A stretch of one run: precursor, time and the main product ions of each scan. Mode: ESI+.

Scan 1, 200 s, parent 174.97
VERY STRONG [70-100%]	138.95	174.97
STRONG [30-70%]	106.96	116.93	120.94	122.95	133.98	134.94	139.95	140.96	146.45	152.95	154.96	156.96	156.98	158.97
MEDIUM [10-30%]	100.99	107.95	125.93	142.98	149.01	150.96	169.07
WEAK [0-10%]	135.12	157.40

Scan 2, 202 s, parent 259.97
VERY STRONG [70-100%]	236.95
STRONG [30-70%]	200.93	218.94	234.95
MEDIUM [10-30%]	95.80	97.96	98.00	101.95	101.98	111.96	115.05	116.47	120.98	129.55	138.96	142.98	156.98	164.92	166.93	184.04	191.94	198.92	199.92	208.40	219.95	222.43	254.96	255.95

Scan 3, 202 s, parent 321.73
VERY STRONG [70-100%]	143.12
STRONG [30-70%]	129.10	130.09	147.11	185.17	199.18	200.19	227.17	246.18	269.92	299.91
MEDIUM [10-30%]	183.94	211.62	231.94	233.90	238.10	251.45	252.93	259.93	272.59	273.39	277.13	281.91	282.62	284.89	306.91	314.13	318.13

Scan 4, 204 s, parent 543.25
VERY STRONG [70-100%]	102.06	120.08	267.14
STRONG [30-70%]	118.99	129.10	156.10	166.09	169.10	174.15	197.17	206.09	249.13	256.45	273.63	277.12	278.12	330.47	339.48	360.16	374.93	375.74	378.16	382.18	395.50	404.48	415.85	444.74	445.24

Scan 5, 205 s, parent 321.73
VERY STRONG [70-100%]	260.91	299.92
STRONG [30-70%]	120.08	174.99	191.89	212.92	213.92	214.06	219.79	225.03	231.12	242.90	243.08	246.18	247.18	248.95	250.94	254.88	258.12	265.11	278.10	278.93	279.94	288.22	290.89	297.60	298.12	306.43

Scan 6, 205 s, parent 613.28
VERY STRONG [70-100%]	483.30
STRONG [30-70%]	136.08	165.07	175.12	350.14	382.96	384.23	399.36	429.33	484.30	580.27	594.52	613.33
MEDIUM [10-30%]	186.60	205.10	231.09	313.19	345.15	352.13	430.85	435.21	459.32	462.52	504.02	520.76	521.26	553.78	576.78

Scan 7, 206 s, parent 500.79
VERY STRONG [70-100%]	170.06	173.13	215.14
STRONG [30-70%]	104.06	189.09	217.08	226.15	227.17	277.13	284.11	300.17	315.68	323.08	326.16	328.89	341.24	353.84	384.70	387.21	404.08	412.23	434.86	438.90	471.28	472.09	473.25	493.22	500.74

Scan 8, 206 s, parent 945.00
VERY STRONG [70-100%]	204.09	944.99
STRONG [30-70%]	107.98	138.05	168.06	274.09	281.17	321.13	322.27	355.18	361.16	544.33	612.81	633.76	729.80	758.60	798.26	815.16	828.59	928.42	945.09
MEDIUM [10-30%]	366.15	610.33	665.64	709.72	731.29	762.69	941.26

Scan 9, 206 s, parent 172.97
VERY STRONG [70-100%]	115.97	124.98	133.98	134.94
STRONG [30-70%]	88.95	97.96	107.46	111.98	116.93	120.95	123.03	125.55	136.95	138.95	142.96	142.99	145.97	150.02	152.95	156.96	162.98	169.06
MEDIUM [10-30%]	107.95	110.97	112.01	131.00	163.07	163.96

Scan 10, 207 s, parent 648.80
VERY STRONG [70-100%]	459.30	508.53	549.23	588.26	648.80
STRONG [30-70%]	157.13	247.12	258.11	312.16	329.18	347.18	435.21	449.80	466.34	478.20	487.26	506.28	506.32	513.30	514.71	521.24	531.17	533.25	548.29	554.74	619.33	627.72	640.26

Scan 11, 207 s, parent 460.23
VERY STRONG [70-100%]	130.07
STRONG [30-70%]	102.06	120.07	132.10	139.05	170.17	209.14	299.22	306.91	328.18	331.35	344.97	346.84	352.95	354.87	357.22	358.90	359.90	362.63	365.00	370.89	377.87	404.73	407.72	409.13	414.01	418.15	451.26

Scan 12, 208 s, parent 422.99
VERY STRONG [70-100%]	110.07
STRONG [30-70%]	113.07	127.12	145.10	146.11	156.07	157.13	159.10	173.10	199.06	240.14	247.13	258.13	260.20	291.62	297.16	299.11	319.15	329.64	339.20	344.28	349.65	362.30	371.69	372.63	383.21	394.22	421.24

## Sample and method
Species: Homo sapiens
Instrument: maXis
Preparation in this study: Mucus samples analysed by UPLC-MS/MS on a maXis QTOF instrument.
Material: lung mucus (sputum)
Dataset: CF sinusitis samples
MassIVE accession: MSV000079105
